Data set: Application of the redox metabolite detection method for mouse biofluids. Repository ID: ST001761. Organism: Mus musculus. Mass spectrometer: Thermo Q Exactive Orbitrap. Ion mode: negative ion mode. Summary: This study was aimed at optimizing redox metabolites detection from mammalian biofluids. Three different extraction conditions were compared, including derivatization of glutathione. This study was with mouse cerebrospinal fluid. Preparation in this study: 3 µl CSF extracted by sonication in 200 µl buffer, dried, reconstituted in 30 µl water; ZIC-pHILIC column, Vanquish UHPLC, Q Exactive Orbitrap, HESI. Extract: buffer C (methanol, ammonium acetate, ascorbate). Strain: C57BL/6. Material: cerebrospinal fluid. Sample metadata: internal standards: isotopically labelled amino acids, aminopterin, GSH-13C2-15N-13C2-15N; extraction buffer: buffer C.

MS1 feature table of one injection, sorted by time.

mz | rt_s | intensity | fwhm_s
257.981 | 8 | 1.7e5 | 3
306.985 | 8 | 7.2e4 | 3
93.019 | 9 | 2.4e4 | 8
213.143 | 11 | 2.4e4 | 14
134.047 | 12 | 2.6e4 | 8
96.977 | 14 | 9.9e4 | 8
97.029 | 14 | 1.8e4 | 6
257.981 | 15 | 2.8e4 | 3
316.890 | 17 | 1.8e4 | 6
141.056 | 20 | 2.1e4 | 15
310.878 | 21 | 3.4e4 | 6
112.040 | 21 | 2.2e4 | 14
219.940 | 21 | 1.9e4 | 35
96.970 | 21 | 1.8e4 | 12
257.981 | 23 | 7.1e4 | 3
134.048 | 23 | 3.6e4 | 9
143.035 | 23 | 2.2e4 | 11
168.013 | 23 | 2.0e4 | 24
112.988 | 24 | 1.9e4 | 21
223.134 | 26 | 2.0e4 | 8
251.202 | 27 | 2.1e4 | 8
257.982 | 29 | 1.2e5 | 3
306.986 | 29 | 5.6e4 | 3
151.051 | 29 | 2.1e4 | 8
199.000 | 32 | 2.1e4 | 27
170.082 | 33 | 2.3e4 | 5
166.015 | 35 | 2.2e4 | 21
112.040 | 35 | 2.1e4 | 21
222.915 | 35 | 2.0e4 | 12
314.887 | 35 | 1.8e4 | 6
257.982 | 36 | 3.4e4 | 5
134.047 | 36 | 4.1e4 | 20
169.087 | 36 | 3.7e4 | 35
227.197 | 36 | 2.7e4 | 8
198.990 | 36 | 2.0e4 | 23
94.978 | 36 | 2.0e4 | 6
183.139 | 36 | 1.8e4 | 23
93.035 | 38 | 1.4e5 | 9
135.945 | 38 | 1.2e5 | 80
116.935 | 38 | 4.3e4 | 17
93.019 | 38 | 2.9e4 | 14
167.038 | 39 | 2.3e4 | 32
125.900 | 39 | 2.0e4 | 23
213.143 | 41 | 2.0e4 | 14
138.942 | 41 | 1.8e4 | 11
170.082 | 42 | 1.9e4 | 18
257.982 | 44 | 5.5e4 | 5
306.986 | 44 | 3.4e4 | 3
395.390 | 44 | 2.1e4 | 4
121.041 | 47 | 2.2e4 | 27
143.035 | 47 | 2.1e4 | 17
112.988 | 47 | 1.9e4 | 15
166.066 | 47 | 1.9e4 | 11
321.174 | 47 | 1.8e4 | 8
169.087 | 49 | 4.7e4 | 29
93.019 | 49 | 3.2e4 | 8
144.976 | 49 | 2.2e4 | 18
125.061 | 49 | 2.2e4 | 45
212.002 | 49 | 1.9e4 | 11
257.981 | 50 | 6.0e4 | 3
306.985 | 50 | 3.3e4 | 5
125.024 | 50 | 2.0e4 | 36
251.096 | 50 | 2.0e4 | 15
125.900 | 50 | 2.0e4 | 9
187.061 | 50 | 1.8e4 | 27
157.051 | 52 | 3.1e4 | 11
236.979 | 52 | 2.0e4 | 10
86.025 | 52 | 2.0e4 | 18
236.174 | 52 | 1.9e4 | 9
212.075 | 52 | 1.9e4 | 12
221.182 | 53 | 2.6e4 | 20
138.056 | 55 | 1.9e4 | 48
233.191 | 55 | 1.9e4 | 18
426.860 | 56 | 2.3e4 | 52
197.958 | 56 | 2.2e4 | 29
113.097 | 56 | 2.0e4 | 12
225.150 | 56 | 1.8e4 | 6
394.965 | 58 | 1.1e5 | 3
220.147 | 58 | 4.0e4 | 5
134.047 | 58 | 3.7e4 | 11
257.925 | 58 | 2.5e4 | 21
197.155 | 58 | 2.2e4 | 18
133.014 | 58 | 2.2e4 | 18
116.983 | 58 | 1.9e4 | 18
166.015 | 58 | 1.8e4 | 15
219.940 | 59 | 2.2e4 | 17
173.118 | 59 | 2.1e4 | 32
167.038 | 59 | 2.0e4 | 11
110.025 | 62 | 1.3e5 | 24
213.015 | 62 | 2.3e4 | 15
394.965 | 64 | 1.1e5 | 4
222.915 | 64 | 2.8e4 | 8
249.171 | 65 | 2.0e4 | 15
199.000 | 65 | 1.8e4 | 15
299.914 | 65 | 1.8e4 | 22
170.010 | 68 | 2.3e4 | 20
107.934 | 68 | 2.0e4 | 20
221.118 | 70 | 2.1e4 | 8
127.051 | 70 | 2.0e4 | 6
166.015 | 70 | 1.8e4 | 27
197.155 | 70 | 1.8e4 | 17
394.965 | 71 | 1.4e5 | 4
257.981 | 71 | 2.1e4 | 5
166.066 | 71 | 1.8e4 | 29
465.305 | 73 | 2.5e4 | 3
350.871 | 73 | 1.8e4 | 8
159.103 | 76 | 2.2e4 | 11
283.256 | 79 | 2.5e4 | 12
125.900 | 79 | 2.5e4 | 14
321.895 | 79 | 2.1e4 | 12
149.061 | 79 | 2.0e4 | 14
213.150 | 79 | 1.9e4 | 41
292.192 | 79 | 1.8e4 | 21
97.030 | 79 | 1.8e4 | 12
257.981 | 80 | 4.2e4 | 5
213.015 | 80 | 2.3e4 | 14
173.118 | 80 | 2.3e4 | 39
105.056 | 82 | 2.6e4 | 23
138.942 | 82 | 2.2e4 | 45
143.035 | 82 | 1.8e4 | 24
147.030 | 83 | 1.6e5 | 48
126.020 | 83 | 2.0e4 | 39
151.051 | 83 | 1.8e4 | 26
169.087 | 85 | 3.7e4 | 17
153.092 | 85 | 2.1e4 | 15
206.047 | 86 | 1.8e4 | 17
394.966 | 88 | 1.6e5 | 4
207.139 | 88 | 3.2e4 | 133
225.150 | 88 | 2.0e4 | 8
141.056 | 88 | 1.8e4 | 24
80.965 | 89 | 1.3e5 | 59
213.015 | 89 | 2.3e4 | 8
93.019 | 91 | 3.1e4 | 39
121.041 | 91 | 2.0e4 | 44
168.013 | 91 | 1.8e4 | 24
394.966 | 93 | 1.3e5 | 3
359.892 | 94 | 1.9e4 | 20
362.994 | 94 | 1.9e4 | 6
134.047 | 95 | 4.0e4 | 33
194.906 | 97 | 2.6e4 | 20
96.977 | 98 | 1.0e5 | 60
112.040 | 98 | 2.2e4 | 48
400.869 | 98 | 2.2e4 | 5
123.009 | 98 | 2.1e4 | 39
222.915 | 98 | 2.0e4 | 11
197.155 | 98 | 2.0e4 | 14
268.924 | 98 | 1.9e4 | 5
219.940 | 98 | 1.8e4 | 44
244.985 | 100 | 3.5e4 | 8
93.019 | 100 | 3.2e4 | 24
213.143 | 100 | 2.2e4 | 45
394.965 | 101 | 1.2e5 | 3
327.180 | 101 | 3.8e4 | 8
145.014 | 101 | 2.7e4 | 86
166.066 | 101 | 2.1e4 | 15
166.015 | 101 | 2.0e4 | 18
134.865 | 101 | 1.8e4 | 17
213.016 | 103 | 2.5e4 | 26
125.061 | 103 | 1.9e4 | 30
170.010 | 103 | 1.8e4 | 21
96.977 | 104 | 1.1e5 | 12
125.900 | 104 | 1.9e4 | 9
149.061 | 104 | 1.8e4 | 24
112.040 | 106 | 1.9e4 | 17
394.966 | 107 | 1.1e5 | 4
107.934 | 107 | 2.2e4 | 8
138.056 | 107 | 2.1e4 | 20
143.035 | 107 | 1.9e4 | 15
257.982 | 107 | 1.9e4 | 5
125.024 | 107 | 1.8e4 | 14
267.144 | 109 | 3.2e4 | 9
222.915 | 109 | 2.5e4 | 6
212.075 | 109 | 1.8e4 | 29
266.151 | 112 | 7.8e4 | 20
298.157 | 112 | 4.1e4 | 17
251.096 | 112 | 1.9e4 | 33
173.958 | 112 | 1.8e4 | 6
394.966 | 113 | 1.1e5 | 5
280.953 | 113 | 4.0e4 | 7
447.135 | 113 | 3.5e4 | 10
279.127 | 113 | 2.6e4 | 7
325.148 | 113 | 2.5e4 | 8
275.013 | 113 | 2.3e4 | 6
293.143 | 113 | 2.2e4 | 10
313.079 | 115 | 4.3e4 | 15
86.000 | 115 | 6.6e4 | 103
197.958 | 115 | 2.3e4 | 75
233.191 | 115 | 1.8e4 | 6
437.241 | 116 | 7.9e4 | 13
248.080 | 116 | 2.0e4 | 6
93.035 | 116 | 1.7e5 | 293
206.163 | 116 | 2.9e4 | 17
269.212 | 116 | 2.8e4 | 18
143.035 | 116 | 2.1e4 | 14
299.913 | 116 | 2.1e4 | 6
280.207 | 116 | 2.1e4 | 12
236.979 | 116 | 1.9e4 | 6
226.018 | 116 | 1.9e4 | 5
170.010 | 116 | 1.8e4 | 33
96.977 | 118 | 9.9e4 | 15
